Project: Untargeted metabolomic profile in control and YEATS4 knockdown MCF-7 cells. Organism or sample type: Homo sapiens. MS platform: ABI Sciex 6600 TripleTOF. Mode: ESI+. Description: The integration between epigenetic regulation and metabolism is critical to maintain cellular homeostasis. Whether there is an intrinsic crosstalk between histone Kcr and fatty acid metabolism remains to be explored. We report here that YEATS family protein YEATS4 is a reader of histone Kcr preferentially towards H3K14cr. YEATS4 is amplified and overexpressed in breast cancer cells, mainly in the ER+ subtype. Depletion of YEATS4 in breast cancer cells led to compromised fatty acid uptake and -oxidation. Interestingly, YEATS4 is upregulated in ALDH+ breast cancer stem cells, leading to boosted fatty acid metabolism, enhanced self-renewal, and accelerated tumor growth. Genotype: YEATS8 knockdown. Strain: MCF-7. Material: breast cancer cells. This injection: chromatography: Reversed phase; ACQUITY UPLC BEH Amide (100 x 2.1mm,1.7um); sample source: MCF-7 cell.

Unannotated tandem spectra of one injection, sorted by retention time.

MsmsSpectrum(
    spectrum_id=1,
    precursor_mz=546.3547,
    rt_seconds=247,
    msms={546.357: 100, 129.105: 77, 260.207: 33, 242.195: 29, 86.098: 28, 373.298: 10, 287.154: 8, 528.358: 6, 243.173: 5, 84.084: 5, 433.260: 4, 415.253: 4, 504.200: 3, 486.048: 3}
)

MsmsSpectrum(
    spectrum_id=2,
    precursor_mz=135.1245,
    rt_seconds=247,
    msms={44.050: 100, 46.075: 100, 89.120: 75, 45.058: 54, 43.052: 31, 72.090: 14, 40.032: 9, 41.036: 9, 42.043: 5, 45.938: 5, 55.019: 5, 61.089: 5, 43.929: 4, 49.926: 4}
)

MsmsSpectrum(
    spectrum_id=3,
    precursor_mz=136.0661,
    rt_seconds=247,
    msms={119.039: 100, 136.066: 24, 109.013: 16, 92.023: 13, 46.074: 10, 91.055: 10, 94.043: 10, 44.051: 6, 45.056: 6, 65.016: 6, 67.035: 6, 77.016: 6, 82.038: 6, 42.049: 3}
)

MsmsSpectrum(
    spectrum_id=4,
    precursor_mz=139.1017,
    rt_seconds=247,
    msms={81.048: 100, 56.968: 25, 54.035: 21, 122.072: 9, 42.034: 4, 69.049: 4, 93.045: 4, 119.040: 4}
)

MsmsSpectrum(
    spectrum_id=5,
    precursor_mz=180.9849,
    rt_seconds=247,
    msms={98.978: 100, 54.987: 5, 71.953: 4}
)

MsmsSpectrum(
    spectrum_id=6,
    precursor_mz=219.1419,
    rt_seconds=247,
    msms={72.083: 100, 98.978: 62, 86.098: 44, 55.056: 20, 60.049: 7, 131.070: 7, 146.083: 7, 56.965: 5, 132.105: 5, 142.954: 5, 145.085: 5, 173.072: 5}
)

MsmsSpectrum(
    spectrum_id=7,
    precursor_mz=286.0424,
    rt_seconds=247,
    msms={204.039: 100, 152.063: 89, 98.977: 73, 154.069: 57, 154.941: 57, 176.045: 57, 67.981: 46, 147.016: 46, 153.070: 46, 190.025: 46, 56.967: 34, 160.049: 34, 184.954: 34, 186.028: 34}
)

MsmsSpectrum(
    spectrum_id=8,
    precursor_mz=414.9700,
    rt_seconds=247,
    msms={256.975: 100, 98.977: 21, 185.096: 16, 243.059: 16, 274.986: 16, 357.125: 16, 70.069: 10, 86.102: 10, 229.162: 10, 270.070: 10, 284.057: 10, 298.194: 10, 314.063: 10, 329.133: 10}
)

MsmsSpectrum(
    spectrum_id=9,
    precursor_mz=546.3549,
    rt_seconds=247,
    msms={546.357: 100, 129.105: 79, 260.209: 40, 86.100: 23, 242.197: 23, 373.300: 12, 528.349: 7, 243.180: 7, 287.150: 7, 84.082: 6, 433.263: 4}
)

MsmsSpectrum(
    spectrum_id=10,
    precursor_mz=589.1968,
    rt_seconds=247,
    msms={306.097: 100, 546.351: 63, 129.105: 54, 260.203: 23, 174.050: 9, 242.199: 9, 528.339: 9, 86.101: 6, 373.314: 6, 415.253: 6, 243.178: 4, 287.157: 4, 433.260: 4, 510.334: 4}
)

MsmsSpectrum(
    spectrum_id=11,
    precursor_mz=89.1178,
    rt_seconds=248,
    msms={43.030: 100, 72.083: 46, 40.033: 23, 46.075: 23, 45.058: 11, 86.085: 11, 42.035: 10, 49.975: 10, 51.986: 10, 53.019: 10, 53.893: 10, 54.019: 10, 54.996: 10, 56.020: 10}
)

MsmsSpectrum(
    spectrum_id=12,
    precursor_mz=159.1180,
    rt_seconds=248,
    msms={72.081: 100, 132.083: 37, 55.055: 36, 98.978: 36, 42.035: 29, 117.061: 28, 130.070: 23, 115.055: 19, 113.111: 13, 71.954: 7, 59.052: 5, 116.054: 4, 142.075: 4, 58.068: 3}
)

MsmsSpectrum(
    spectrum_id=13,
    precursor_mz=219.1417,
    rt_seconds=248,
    msms={72.080: 100, 98.977: 93, 86.098: 50, 60.045: 34, 55.054: 24, 44.049: 13, 131.066: 13, 145.081: 13, 146.078: 13, 57.059: 8, 69.071: 8, 106.051: 8, 130.075: 8, 132.081: 8}
)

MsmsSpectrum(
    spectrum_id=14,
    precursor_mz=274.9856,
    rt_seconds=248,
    msms={86.096: 100, 98.981: 100, 102.973: 100, 56.965: 67, 60.046: 67, 155.030: 67, 234.114: 67, 54.988: 33, 60.959: 33, 81.045: 33, 97.010: 33, 124.043: 33, 131.041: 33, 140.977: 33}
)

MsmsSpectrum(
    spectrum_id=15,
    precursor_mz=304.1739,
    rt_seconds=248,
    msms={85.032: 100, 157.017: 50, 172.092: 50, 173.071: 50, 178.027: 50, 270.065: 50, 59.051: 25, 60.080: 25, 69.077: 25, 72.960: 25, 82.003: 25, 83.085: 25, 98.974: 25, 102.980: 25}
)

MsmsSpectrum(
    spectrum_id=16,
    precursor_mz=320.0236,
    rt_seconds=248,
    msms={98.977: 100, 74.930: 50, 120.083: 50, 140.007: 50, 154.939: 50, 158.998: 50, 170.065: 50, 171.004: 50, 204.041: 50, 207.043: 50, 238.009: 50, 43.047: 25, 48.960: 25, 110.078: 25}
)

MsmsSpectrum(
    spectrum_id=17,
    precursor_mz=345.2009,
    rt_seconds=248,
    msms={214.101: 100, 304.179: 70, 285.174: 60, 130.935: 40, 173.072: 40, 86.097: 30, 322.181: 30, 72.083: 20, 84.082: 20, 129.107: 20, 154.075: 20, 168.098: 20, 170.061: 20, 196.092: 20}
)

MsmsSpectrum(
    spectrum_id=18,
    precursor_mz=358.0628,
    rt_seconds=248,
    msms={256.973: 100, 214.959: 9, 98.980: 7, 87.049: 5, 214.099: 5, 274.990: 5, 286.034: 5, 45.036: 4, 86.098: 4, 103.043: 4, 132.110: 4, 133.092: 4, 222.036: 4, 229.037: 4}
)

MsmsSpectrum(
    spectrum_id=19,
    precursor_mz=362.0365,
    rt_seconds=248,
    msms={214.965: 100, 260.967: 75, 269.970: 75, 270.971: 75, 147.085: 56, 172.945: 56, 256.971: 56, 98.985: 37, 102.969: 37, 154.029: 37, 171.056: 37, 188.062: 37, 230.082: 37, 289.008: 37}
)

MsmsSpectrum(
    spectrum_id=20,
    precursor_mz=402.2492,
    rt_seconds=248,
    msms={133.089: 100, 103.043: 80, 301.160: 60, 45.037: 40, 89.061: 40, 147.087: 40, 319.166: 40, 337.125: 40, 342.072: 40, 87.046: 20, 120.083: 20, 131.072: 20, 140.044: 20, 166.905: 20}
)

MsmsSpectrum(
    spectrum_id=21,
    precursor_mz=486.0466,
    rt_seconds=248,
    msms={328.042: 100, 384.968: 42, 86.101: 14, 132.091: 14, 200.057: 14, 254.956: 14, 256.973: 14, 312.918: 14, 320.159: 14, 327.193: 14, 354.040: 14, 355.059: 14, 359.122: 14, 366.928: 14}
)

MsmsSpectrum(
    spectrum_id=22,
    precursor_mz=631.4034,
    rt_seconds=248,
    msms={631.401: 100, 312.928: 7, 328.045: 7, 71.887: 4, 206.013: 4, 253.164: 4, 289.010: 4, 306.084: 4, 340.159: 4, 370.939: 4, 396.147: 4, 399.261: 4, 449.769: 4, 453.838: 4}
)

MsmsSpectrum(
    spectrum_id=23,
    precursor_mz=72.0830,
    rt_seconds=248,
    msms={42.035: 100, 59.822: 100, 64.781: 100, 41.063: 86, 43.029: 86, 47.985: 86, 48.868: 86, 49.736: 86, 49.951: 86, 50.364: 86, 53.897: 86, 54.992: 86, 56.706: 86, 57.056: 86}
)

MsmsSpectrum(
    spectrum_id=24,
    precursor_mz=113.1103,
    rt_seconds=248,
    msms={42.034: 100, 43.029: 67, 77.043: 67, 81.059: 67, 113.108: 67, 44.036: 33, 56.965: 33, 70.070: 33, 80.058: 33, 96.076: 33, 48.961: 29, 51.944: 29, 54.067: 29, 55.926: 29}
)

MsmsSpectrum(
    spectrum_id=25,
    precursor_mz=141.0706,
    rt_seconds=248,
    msms={54.986: 100, 71.956: 80, 95.062: 80, 98.980: 80, 55.988: 60, 80.012: 40, 83.001: 40, 96.071: 40, 99.983: 40, 111.009: 40, 54.027: 20, 56.967: 20, 68.052: 20, 70.069: 20}
)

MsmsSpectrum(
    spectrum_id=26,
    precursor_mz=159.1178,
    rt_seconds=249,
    msms={72.081: 100, 98.978: 59, 132.084: 50, 55.055: 50, 115.057: 43, 117.063: 41, 42.035: 36, 130.070: 28, 113.110: 16, 59.049: 8, 71.953: 8, 142.070: 8, 96.085: 7, 116.052: 7}
)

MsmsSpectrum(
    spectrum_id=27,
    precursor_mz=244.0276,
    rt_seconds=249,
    msms={101.013: 100, 112.056: 49, 82.998: 39, 98.980: 29, 124.029: 29, 130.071: 29, 55.055: 20, 57.034: 20, 113.111: 20, 130.934: 20, 140.920: 20, 226.082: 20, 59.048: 10, 70.065: 10}
)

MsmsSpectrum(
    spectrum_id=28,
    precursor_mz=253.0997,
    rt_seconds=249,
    msms={56.967: 100, 108.016: 67, 125.046: 67, 133.981: 67, 67.980: 33, 70.066: 33, 72.962: 33, 83.978: 33, 88.040: 33, 99.058: 33, 100.968: 33, 103.046: 33, 111.012: 33, 112.922: 33}
)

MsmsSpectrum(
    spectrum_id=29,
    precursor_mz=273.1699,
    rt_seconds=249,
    msms={158.085: 100, 98.976: 51, 100.975: 34, 144.079: 34, 153.030: 34, 170.063: 34, 178.048: 34, 204.041: 34, 54.966: 17, 56.967: 17, 70.067: 17, 71.950: 17, 72.961: 17, 81.075: 17}
)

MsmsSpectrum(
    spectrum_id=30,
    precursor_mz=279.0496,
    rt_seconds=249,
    msms={149.028: 100, 57.072: 18, 201.054: 13, 98.977: 9, 121.029: 3}
)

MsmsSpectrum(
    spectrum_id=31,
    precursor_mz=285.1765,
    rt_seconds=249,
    msms={153.063: 100, 152.059: 75, 135.035: 11, 149.030: 11, 136.040: 5, 57.070: 3, 98.980: 3, 138.050: 3, 141.995: 3, 154.076: 3, 198.106: 3, 226.018: 3, 279.105: 3}
)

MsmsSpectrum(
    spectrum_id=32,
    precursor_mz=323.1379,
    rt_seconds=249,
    msms={240.995: 100, 98.980: 54, 153.064: 20, 120.083: 10, 136.035: 10, 152.070: 10, 170.054: 10, 176.004: 10, 259.002: 10, 282.059: 10, 82.978: 5, 102.030: 5, 104.112: 5, 105.003: 5}
)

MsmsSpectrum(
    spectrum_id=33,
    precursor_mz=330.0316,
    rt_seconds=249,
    msms={98.990: 100, 154.938: 100, 170.054: 100, 171.052: 100, 183.002: 100, 198.983: 100, 199.122: 100, 215.966: 100, 217.130: 100, 240.984: 100, 282.031: 100, 44.025: 50, 70.067: 50, 110.953: 50}
)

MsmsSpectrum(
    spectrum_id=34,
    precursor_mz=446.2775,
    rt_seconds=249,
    msms={103.040: 100, 89.061: 57, 328.053: 34, 120.087: 23, 133.088: 23, 147.072: 23, 214.963: 23, 280.108: 23, 364.045: 23, 405.080: 23, 87.052: 11, 140.041: 11, 171.133: 11, 177.115: 11}
)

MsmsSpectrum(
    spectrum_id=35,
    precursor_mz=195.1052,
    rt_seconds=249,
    msms={58.069: 100, 82.018: 100, 113.011: 100, 123.012: 100, 85.011: 50, 95.053: 50, 101.871: 50, 118.067: 50, 124.046: 50, 136.028: 50, 163.040: 50, 169.846: 50, 40.989: 43, 41.958: 43}
)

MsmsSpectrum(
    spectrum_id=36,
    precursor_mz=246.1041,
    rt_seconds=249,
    msms={85.030: 100, 98.977: 15, 56.964: 10, 102.038: 10, 102.973: 10, 103.975: 10, 191.031: 10, 67.986: 5, 80.057: 5, 86.100: 5, 112.987: 5, 113.992: 5, 118.067: 5, 119.069: 5}
)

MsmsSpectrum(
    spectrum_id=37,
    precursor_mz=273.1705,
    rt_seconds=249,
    msms={158.090: 100, 170.057: 60, 204.044: 60, 56.967: 40, 98.977: 40, 112.924: 40, 114.095: 40, 144.084: 40, 147.015: 40, 178.044: 40, 84.044: 20, 86.100: 20, 88.073: 20, 99.983: 20}
)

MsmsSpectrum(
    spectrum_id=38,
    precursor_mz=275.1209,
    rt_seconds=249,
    msms={98.977: 100, 275.121: 41, 102.972: 25, 187.103: 25, 217.107: 25, 86.100: 17, 169.093: 17, 170.053: 17, 174.057: 17, 214.961: 17, 67.058: 8, 113.029: 8, 126.984: 8, 155.025: 8}
)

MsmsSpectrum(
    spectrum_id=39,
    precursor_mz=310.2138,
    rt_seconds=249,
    msms={170.052: 100, 180.067: 80, 56.966: 40, 57.070: 40, 101.064: 40, 127.076: 40, 138.062: 40, 208.138: 40, 228.047: 40, 236.135: 40, 254.151: 40, 83.974: 20, 86.100: 20, 98.981: 20}
)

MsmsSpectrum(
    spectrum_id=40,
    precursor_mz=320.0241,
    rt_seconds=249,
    msms={159.001: 100, 238.007: 80, 170.997: 60, 98.980: 40, 112.927: 40, 140.006: 40, 154.934: 40, 172.947: 40, 302.021: 40, 56.967: 20, 74.936: 20, 80.935: 20, 110.077: 20, 110.979: 20}
)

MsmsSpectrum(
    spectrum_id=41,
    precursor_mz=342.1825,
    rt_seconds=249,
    msms={170.055: 100, 301.155: 86, 59.062: 45, 152.064: 45, 240.995: 33, 284.130: 17, 153.026: 12, 188.067: 12, 319.164: 12, 86.097: 10, 98.978: 10, 283.136: 10, 56.969: 7, 124.041: 7}
)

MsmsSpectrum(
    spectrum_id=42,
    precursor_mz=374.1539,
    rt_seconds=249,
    msms={243.048: 100, 170.053: 37, 301.160: 37, 197.047: 28, 86.098: 19, 152.061: 19, 153.028: 19, 199.053: 19, 240.997: 19, 261.058: 19, 289.060: 19, 98.978: 9, 110.078: 9, 124.050: 9}
)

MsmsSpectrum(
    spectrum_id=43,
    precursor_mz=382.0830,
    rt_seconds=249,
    msms={250.032: 100, 86.100: 58, 132.104: 43, 120.088: 29, 182.083: 29, 190.009: 29, 197.187: 29, 236.943: 29, 341.144: 29, 82.980: 14, 89.117: 14, 101.043: 14, 109.076: 14, 123.910: 14}
)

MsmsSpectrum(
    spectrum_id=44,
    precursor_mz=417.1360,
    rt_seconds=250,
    msms={357.128: 100, 304.044: 48, 417.139: 48, 132.107: 32, 214.957: 32, 270.060: 32, 326.093: 32, 332.084: 32, 129.056: 16, 154.083: 16, 161.851: 16, 166.098: 16, 184.042: 16, 228.042: 16}
)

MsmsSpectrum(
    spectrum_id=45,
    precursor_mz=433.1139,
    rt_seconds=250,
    msms={433.113: 100, 86.101: 15, 286.048: 15, 85.102: 10, 132.107: 10, 244.035: 10, 298.956: 10, 320.040: 10, 332.061: 10, 341.046: 10, 342.059: 10, 392.043: 10, 129.111: 5, 133.089: 5}
)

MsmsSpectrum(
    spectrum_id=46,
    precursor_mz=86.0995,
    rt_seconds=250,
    msms={43.057: 100, 41.041: 99, 44.051: 90, 86.098: 29, 56.054: 10, 69.070: 10, 40.922: 8, 41.978: 8, 44.998: 8, 47.934: 8, 64.002: 8, 70.067: 8, 74.919: 8}
)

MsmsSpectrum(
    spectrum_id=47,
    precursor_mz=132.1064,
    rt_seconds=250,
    msms={44.051: 100, 43.056: 61, 86.098: 30, 41.039: 29, 69.071: 3}
)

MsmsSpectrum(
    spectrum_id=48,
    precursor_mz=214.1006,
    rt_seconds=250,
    msms={86.100: 100, 168.089: 67, 44.051: 31, 83.001: 31, 112.927: 31, 43.054: 20, 58.065: 20, 69.072: 20, 111.009: 20, 154.041: 20, 56.968: 10, 77.040: 10, 98.982: 10, 101.012: 10}
)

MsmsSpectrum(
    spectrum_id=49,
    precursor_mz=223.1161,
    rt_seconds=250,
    msms={136.081: 100, 123.049: 79, 91.056: 75, 119.052: 69, 98.977: 67, 147.050: 33, 95.050: 31, 59.062: 21, 165.060: 12, 42.036: 10, 99.982: 10, 109.068: 10, 177.109: 10, 70.056: 7}
)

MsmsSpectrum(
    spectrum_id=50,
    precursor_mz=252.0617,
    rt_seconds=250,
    msms={56.967: 100, 170.055: 99, 124.047: 93, 108.013: 41, 128.990: 23, 140.049: 23, 190.065: 23, 122.029: 19, 152.044: 19, 83.978: 14, 100.993: 14, 155.121: 14, 188.067: 14, 70.065: 9}
)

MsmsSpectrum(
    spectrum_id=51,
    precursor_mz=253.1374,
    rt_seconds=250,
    msms={56.968: 100, 140.037: 61, 124.044: 46, 170.055: 46, 171.057: 46, 82.029: 31, 87.044: 31, 141.047: 31, 45.035: 15, 59.052: 15, 78.982: 15, 82.983: 15, 84.965: 15, 89.067: 15}
)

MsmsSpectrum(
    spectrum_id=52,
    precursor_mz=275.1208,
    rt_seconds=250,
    msms={98.978: 100, 275.118: 100, 102.970: 75, 86.103: 50, 111.014: 50, 155.030: 50, 174.048: 50, 214.957: 50, 215.101: 50, 217.117: 50, 59.052: 25, 97.955: 25, 100.037: 25, 101.017: 25}
)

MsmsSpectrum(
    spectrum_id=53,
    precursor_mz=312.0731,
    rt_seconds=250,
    msms={170.053: 100, 198.981: 54, 98.978: 22, 230.078: 18, 124.046: 13, 174.048: 13, 188.062: 13, 211.086: 9, 40.963: 4, 55.901: 4, 56.968: 4, 72.957: 4, 76.040: 4, 108.019: 4}
)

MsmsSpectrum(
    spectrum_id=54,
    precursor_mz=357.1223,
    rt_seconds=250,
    msms={357.122: 100, 170.055: 37, 210.050: 19, 256.016: 19, 257.990: 19, 337.130: 19, 59.048: 9, 73.030: 9, 124.052: 9, 133.159: 9, 143.983: 9, 163.851: 9, 168.963: 9, 183.914: 9}
)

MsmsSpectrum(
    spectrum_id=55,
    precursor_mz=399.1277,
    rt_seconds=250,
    msms={399.125: 100, 286.033: 67, 256.975: 56, 339.094: 31, 358.063: 31, 155.081: 21, 187.113: 21, 211.154: 21, 250.094: 21, 256.158: 21, 312.071: 21, 340.099: 21, 46.915: 10, 61.062: 10}
)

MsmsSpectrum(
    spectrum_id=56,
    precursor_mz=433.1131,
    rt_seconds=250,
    msms={433.107: 100, 286.043: 13, 320.025: 13, 342.064: 13, 98.984: 9, 295.040: 9, 332.051: 9, 341.043: 9, 361.072: 9, 392.101: 9, 113.066: 4, 213.092: 4, 244.035: 4, 253.030: 4}
)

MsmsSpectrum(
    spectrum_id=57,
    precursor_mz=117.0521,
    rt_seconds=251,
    msms={102.028: 100, 54.033: 30, 89.023: 30, 73.995: 24, 117.052: 24, 46.997: 18, 58.998: 12, 43.036: 6, 49.003: 6, 58.030: 6, 71.938: 6, 100.024: 6, 40.052: 5, 41.028: 5}
)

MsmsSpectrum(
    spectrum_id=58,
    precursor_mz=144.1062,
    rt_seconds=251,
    msms={84.082: 100, 144.104: 67, 58.981: 59, 74.061: 47, 75.944: 36, 81.067: 36, 85.091: 36, 102.970: 36, 43.956: 24, 56.050: 24, 89.039: 24, 98.099: 24, 102.058: 24, 41.022: 12}
)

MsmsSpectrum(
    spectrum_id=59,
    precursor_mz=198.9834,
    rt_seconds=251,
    msms={98.977: 100, 126.973: 24, 144.961: 24, 56.964: 18, 99.981: 18, 138.957: 18, 54.986: 12, 57.936: 12, 58.980: 12, 72.959: 12, 82.998: 12, 84.084: 12, 85.942: 12, 116.952: 12}
)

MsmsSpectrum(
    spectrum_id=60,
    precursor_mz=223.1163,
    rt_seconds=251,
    msms={123.049: 100, 136.079: 77, 119.051: 57, 98.975: 56, 91.055: 47, 99.979: 27, 95.051: 25, 59.062: 18, 107.057: 12, 147.053: 12, 165.060: 12, 60.081: 7, 77.042: 7, 82.998: 7}
)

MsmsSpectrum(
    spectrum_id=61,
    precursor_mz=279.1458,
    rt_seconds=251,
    msms={149.028: 100, 57.071: 22, 201.050: 20, 136.081: 15, 98.980: 14, 116.075: 8, 110.977: 4, 119.052: 4}
)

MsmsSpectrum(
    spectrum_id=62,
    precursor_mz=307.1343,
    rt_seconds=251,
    msms={122.074: 100, 164.086: 73, 144.050: 44, 149.028: 8, 174.046: 8, 175.041: 8, 225.020: 7, 98.975: 4, 81.047: 3}
)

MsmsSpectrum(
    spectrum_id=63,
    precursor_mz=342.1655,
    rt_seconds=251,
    msms={301.152: 100, 170.052: 81, 240.993: 54, 59.062: 36, 153.028: 27, 152.059: 25, 283.144: 23, 284.126: 22, 122.075: 18, 98.974: 14, 144.049: 14, 188.067: 14, 164.088: 11, 56.968: 9}
)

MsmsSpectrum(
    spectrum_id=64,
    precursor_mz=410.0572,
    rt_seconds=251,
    msms={328.047: 100, 214.959: 21, 204.041: 18, 252.063: 16, 369.125: 14, 410.054: 11, 170.055: 8, 230.076: 8, 301.165: 8, 98.978: 6, 132.107: 6, 152.065: 6, 174.042: 6, 222.061: 6}
)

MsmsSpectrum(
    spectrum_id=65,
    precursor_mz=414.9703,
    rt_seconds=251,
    msms={256.975: 100, 355.056: 14, 357.128: 14, 86.097: 11, 185.102: 11, 243.059: 11, 270.060: 11, 314.068: 11, 328.050: 11, 70.063: 7, 157.102: 7, 204.045: 7, 214.957: 7, 265.017: 7}
)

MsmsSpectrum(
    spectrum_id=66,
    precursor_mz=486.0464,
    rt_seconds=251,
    msms={328.047: 100, 256.973: 62, 486.047: 42, 312.938: 21, 330.943: 21, 341.139: 21, 355.080: 21, 384.968: 21, 414.145: 21, 214.969: 11, 244.051: 11, 270.060: 11, 283.037: 11, 319.011: 11}
)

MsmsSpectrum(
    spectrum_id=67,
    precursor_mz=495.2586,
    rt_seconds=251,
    msms={495.252: 100, 120.088: 9, 175.125: 9, 305.173: 9, 190.106: 6, 226.111: 6, 287.164: 6, 328.050: 6, 391.100: 6, 433.113: 6, 435.116: 6, 454.227: 6, 70.071: 3, 116.070: 3}
)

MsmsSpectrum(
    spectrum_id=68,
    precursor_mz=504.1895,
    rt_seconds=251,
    msms={504.184: 100, 495.265: 14, 286.930: 7, 372.028: 7, 432.146: 7, 89.917: 3, 116.055: 3, 129.075: 3, 161.179: 3, 162.177: 3, 185.094: 3, 210.052: 3, 242.129: 3, 315.726: 3}
)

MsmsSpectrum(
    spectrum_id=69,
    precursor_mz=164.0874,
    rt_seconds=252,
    msms={44.919: 100, 58.004: 100, 91.107: 100, 118.056: 100, 132.078: 100, 56.903: 86, 58.999: 86, 65.029: 86, 67.041: 86, 69.058: 86, 69.924: 86, 73.013: 86, 75.953: 86, 78.961: 86}
)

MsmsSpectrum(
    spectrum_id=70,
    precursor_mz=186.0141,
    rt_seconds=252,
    msms={84.997: 100, 103.009: 38, 68.050: 29, 84.048: 29, 96.049: 29, 113.008: 29, 114.056: 29, 56.967: 19, 58.983: 19, 103.975: 19, 41.041: 10, 72.964: 10, 77.059: 10, 93.062: 10}
)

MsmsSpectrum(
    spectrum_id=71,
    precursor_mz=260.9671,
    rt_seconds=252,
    msms={98.978: 100, 99.982: 6, 102.970: 6, 116.985: 4, 140.922: 4, 158.934: 4, 247.149: 4}
)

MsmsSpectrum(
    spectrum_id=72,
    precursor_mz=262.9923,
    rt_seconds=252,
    msms={59.052: 100, 86.098: 100, 98.984: 100, 101.010: 100, 104.995: 100, 111.008: 100, 143.027: 100, 83.000: 50, 99.979: 50, 101.953: 50, 132.104: 50, 140.935: 50, 155.030: 50, 158.925: 50}
)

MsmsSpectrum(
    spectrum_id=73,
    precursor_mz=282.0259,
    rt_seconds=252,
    msms={98.975: 100, 240.991: 27, 44.051: 11, 73.031: 11, 134.101: 11, 177.014: 11, 56.967: 5, 59.050: 5, 71.954: 5, 114.142: 5, 116.889: 5, 120.079: 5, 123.062: 5, 152.071: 5}
)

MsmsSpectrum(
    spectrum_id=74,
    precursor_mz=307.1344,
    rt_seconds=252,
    msms={122.072: 100, 164.085: 71, 144.050: 46, 225.018: 8, 81.046: 5, 98.977: 5, 174.048: 5, 175.053: 5, 126.045: 3, 214.957: 3}
)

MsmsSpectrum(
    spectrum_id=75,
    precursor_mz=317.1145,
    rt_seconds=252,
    msms={186.013: 100, 98.978: 69, 256.973: 51, 113.989: 41, 147.084: 41, 158.014: 41, 164.085: 31, 245.097: 31, 122.077: 20, 142.027: 20, 144.049: 20, 170.048: 20, 214.957: 20, 69.993: 10}
)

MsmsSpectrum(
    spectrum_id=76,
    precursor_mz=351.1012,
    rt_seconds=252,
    msms={186.019: 100, 158.021: 75, 142.023: 50, 204.043: 50, 230.080: 50, 56.968: 25, 113.998: 25, 122.052: 25, 147.010: 25, 160.036: 25, 176.013: 25, 191.988: 25, 226.033: 25, 231.085: 25}
)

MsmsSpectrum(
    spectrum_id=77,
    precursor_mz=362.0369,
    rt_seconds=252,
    msms={214.961: 100, 270.975: 39, 302.158: 35, 170.053: 28, 260.971: 28, 362.039: 28, 269.968: 21, 98.978: 14, 172.952: 14, 186.015: 14, 303.160: 14, 40.040: 7, 54.029: 7, 85.119: 7}
)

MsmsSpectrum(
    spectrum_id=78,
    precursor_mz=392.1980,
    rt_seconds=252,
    msms={136.074: 100, 149.026: 100, 150.033: 100, 214.963: 100, 231.081: 100, 70.066: 50, 116.079: 50, 120.080: 50, 146.092: 50, 169.876: 50, 206.063: 50, 219.143: 50, 231.992: 50, 241.980: 50}
)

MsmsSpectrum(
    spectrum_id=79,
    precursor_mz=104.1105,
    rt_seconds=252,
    msms={60.083: 100, 58.068: 78, 44.052: 36, 45.037: 29, 104.112: 10, 59.075: 6}
)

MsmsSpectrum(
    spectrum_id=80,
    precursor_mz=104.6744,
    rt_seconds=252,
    msms={60.082: 100, 58.068: 48, 61.085: 44, 59.069: 34, 44.050: 21, 45.034: 19, 46.037: 15, 43.019: 4}
)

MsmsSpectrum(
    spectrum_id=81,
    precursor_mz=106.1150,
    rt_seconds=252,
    msms={60.083: 100, 58.067: 64, 59.071: 43, 45.058: 43, 47.038: 29, 61.085: 29, 62.089: 23, 44.052: 17, 56.968: 17, 46.043: 12, 106.116: 12, 41.041: 6, 43.029: 6, 53.015: 6}
)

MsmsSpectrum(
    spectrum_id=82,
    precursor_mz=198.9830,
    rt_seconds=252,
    msms={98.980: 100, 99.983: 14, 126.973: 14, 144.958: 14, 56.968: 9, 57.935: 9, 130.956: 9, 141.039: 9, 58.070: 5, 72.961: 5, 83.087: 5, 85.943: 5, 111.011: 5, 116.952: 5}
)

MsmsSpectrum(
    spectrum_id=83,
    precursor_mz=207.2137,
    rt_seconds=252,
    msms={104.110: 100, 60.081: 4}
)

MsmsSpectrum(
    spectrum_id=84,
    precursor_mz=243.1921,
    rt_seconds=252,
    msms={104.110: 100, 60.081: 3}
)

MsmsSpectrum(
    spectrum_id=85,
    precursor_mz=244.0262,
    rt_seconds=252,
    msms={104.110: 100, 105.113: 62, 60.082: 6, 101.010: 3}
)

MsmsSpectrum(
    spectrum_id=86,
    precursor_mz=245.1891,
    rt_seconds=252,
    msms={104.110: 100, 60.081: 4}
)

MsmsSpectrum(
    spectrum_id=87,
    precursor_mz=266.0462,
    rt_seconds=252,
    msms={104.110: 100, 102.969: 7, 48.956: 4, 56.968: 4, 78.984: 4, 83.050: 4, 86.102: 4, 98.980: 4, 103.994: 4, 105.109: 4, 116.019: 4, 137.048: 4, 161.015: 4, 170.061: 4}
)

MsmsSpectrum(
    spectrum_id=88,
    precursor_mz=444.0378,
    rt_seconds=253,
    msms={256.982: 100, 384.163: 100, 98.978: 67, 271.063: 67, 286.055: 67, 331.078: 67, 362.039: 67, 385.153: 67, 403.111: 67, 71.954: 33, 182.000: 33, 191.990: 33, 204.047: 33, 214.940: 33}
)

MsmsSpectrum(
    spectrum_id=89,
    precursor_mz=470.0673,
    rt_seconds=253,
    msms={328.047: 100, 357.125: 100, 339.092: 40, 410.045: 40, 413.659: 40, 429.133: 40, 160.075: 20, 238.013: 20, 256.030: 20, 256.973: 20, 262.172: 20, 284.974: 20, 287.976: 20, 292.273: 20}
)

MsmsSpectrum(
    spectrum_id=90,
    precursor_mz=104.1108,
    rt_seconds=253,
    msms={60.083: 100, 58.068: 70, 44.052: 33, 45.037: 27, 104.112: 9, 59.076: 5}
)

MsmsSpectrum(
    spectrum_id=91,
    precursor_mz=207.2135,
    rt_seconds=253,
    msms={104.110: 100, 60.083: 19, 58.067: 12}
)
